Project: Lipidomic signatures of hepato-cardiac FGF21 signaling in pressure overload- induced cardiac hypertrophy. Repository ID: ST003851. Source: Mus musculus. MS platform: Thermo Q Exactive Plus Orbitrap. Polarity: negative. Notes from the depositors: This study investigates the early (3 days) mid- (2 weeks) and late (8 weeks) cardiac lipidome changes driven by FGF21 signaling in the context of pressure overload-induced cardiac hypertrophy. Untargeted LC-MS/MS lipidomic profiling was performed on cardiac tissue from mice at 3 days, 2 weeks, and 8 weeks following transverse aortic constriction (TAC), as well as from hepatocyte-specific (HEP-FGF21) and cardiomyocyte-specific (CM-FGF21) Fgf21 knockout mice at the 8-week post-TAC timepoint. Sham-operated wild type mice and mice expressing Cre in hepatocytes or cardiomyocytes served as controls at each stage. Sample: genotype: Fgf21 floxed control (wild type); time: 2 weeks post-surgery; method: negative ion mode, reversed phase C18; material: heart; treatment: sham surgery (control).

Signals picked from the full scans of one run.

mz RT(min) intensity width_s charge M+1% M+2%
171.019 7.41 7.9e4 10 - - -
573.038 7.41 7.1e4 9 - - -
268.986 7.41 7.0e4 10 - - -
162.998 7.42 8.7e4 34 - - -
541.031 7.42 8.4e4 30 - - -
365.006 7.42 8.2e4 18 - - -
351.045 7.42 7.6e4 12 - - -
948.471 7.43 2.6e5 12 - - -
768.556 7.43 2.0e5 12 - - -
212.997 7.43 1.4e5 4 - - -
152.996 7.43 1.3e5 32 - - -
222.999 7.43 1.0e5 36 - - -
159.893 7.43 8.7e4 42 - - -
269.006 7.43 8.7e4 11 - - -
896.564 7.43 8.5e4 11 - - -
245.004 7.43 8.3e4 23 - - -
647.053 7.43 7.5e4 24 - - -
625.050 7.43 7.4e4 36 - - -
659.053 7.43 7.4e4 8 - - -
661.052 7.43 6.8e4 9 - - -
202.939 7.43 6.7e4 28 - - -
942.554 7.44 1.6e5 14 1 52 -
369.000 7.44 1.1e5 35 - - -
483.009 7.44 9.3e4 31 - - -
257.005 7.44 9.1e4 46 - - -
411.010 7.44 7.9e4 16 - - -
377.025 7.44 7.7e4 23 - - -
1013.507 7.44 7.5e4 8 - - -
481.013 7.44 7.4e4 35 - - -
655.041 7.44 6.8e4 19 - - -
211.001 7.44 6.8e4 3 - - -
481.030 7.44 6.7e4 17 - - -
401.006 7.45 9.4e4 36 - - -
156.894 7.45 9.0e4 27 - - -
208.984 7.45 7.4e4 31 - - -
238.995 7.45 7.0e4 34 - - -
627.029 7.45 6.5e4 26 - - -
555.029 7.46 7.0e4 4 - - -
194.923 7.46 6.7e4 33 - - -
673.051 7.46 6.5e4 10 - - -
816.547 7.47 3.2e5 9 1 22 19
822.568 7.47 1.2e5 10 1 60 -
186.998 7.47 1.2e5 32 - - -
734.514 7.47 1.1e5 19 - - -
769.560 7.47 1.1e5 8 - - -
209.003 7.47 1.0e5 36 - - -
451.039 7.47 9.6e4 34 - - -
545.026 7.47 9.3e4 33 - - -
204.989 7.47 7.6e4 36 - - -
563.034 7.47 7.3e4 32 - - -
887.438 7.49 3.1e5 9 - - -
977.507 7.49 1.7e5 12 1 74 -
949.474 7.49 1.3e5 11 - - -
886.439 7.49 1.1e5 8 - - -
305.023 7.49 1.0e5 14 - - -
187.097 7.49 9.6e4 28 - - -
423.009 7.49 9.2e4 39 - - -
201.940 7.49 7.8e4 21 - - -
317.006 7.49 7.2e4 20 - - -
739.060 7.49 6.9e4 6 - - -
347.014 7.49 6.7e4 16 - - -
874.562 7.50 1.4e5 16 1 66 -
291.008 7.50 1.3e5 31 - - -
371.015 7.50 8.7e4 6 - - -
429.018 7.50 7.5e4 15 - - -
825.550 7.50 7.1e4 13 - - -
224.998 7.50 7.1e4 37 - - -
806.537 7.50 7.0e4 5 - - -
353.005 7.50 6.9e4 29 - - -
557.044 7.50 6.8e4 12 - - -
699.067 7.50 6.5e4 12 - - -
192.988 7.51 1.1e5 33 - - -
465.018 7.51 9.4e4 37 - - -
505.012 7.51 7.8e4 20 - - -
320.998 7.51 7.0e4 6 - - -
337.030 7.52 1.1e5 39 - - -
300.992 7.52 1.0e5 16 - - -
255.006 7.52 8.4e4 30 - - -
385.012 7.52 7.9e4 33 - - -
217.009 7.52 7.9e4 19 - - -
427.021 7.52 7.7e4 17 - - -
641.025 7.52 6.7e4 17 - - -
846.439 7.53 9.6e4 6 - - -
206.988 7.53 9.1e4 33 - - -
549.038 7.53 7.0e4 36 - - -
287.013 7.53 6.4e4 13 - - -
323.014 7.55 1.4e5 33 - - -
547.022 7.55 9.3e4 33 - - -
194.988 7.55 8.4e4 26 - - -
173.002 7.55 6.8e4 35 - - -
329.004 7.55 6.5e4 13 - - -
387.027 7.56 1.1e5 33 - - -
513.019 7.56 8.5e4 23 - - -
267.006 7.56 8.3e4 27 - - -
503.016 7.56 7.2e4 8 - - -
342.856 7.56 7.2e4 12 - - -
661.032 7.56 6.8e4 23 - - -
631.041 7.56 6.5e4 3 - - -
905.612 7.56 6.4e4 8 - - -
890.593 7.57 3.1e5 11 1 54 -
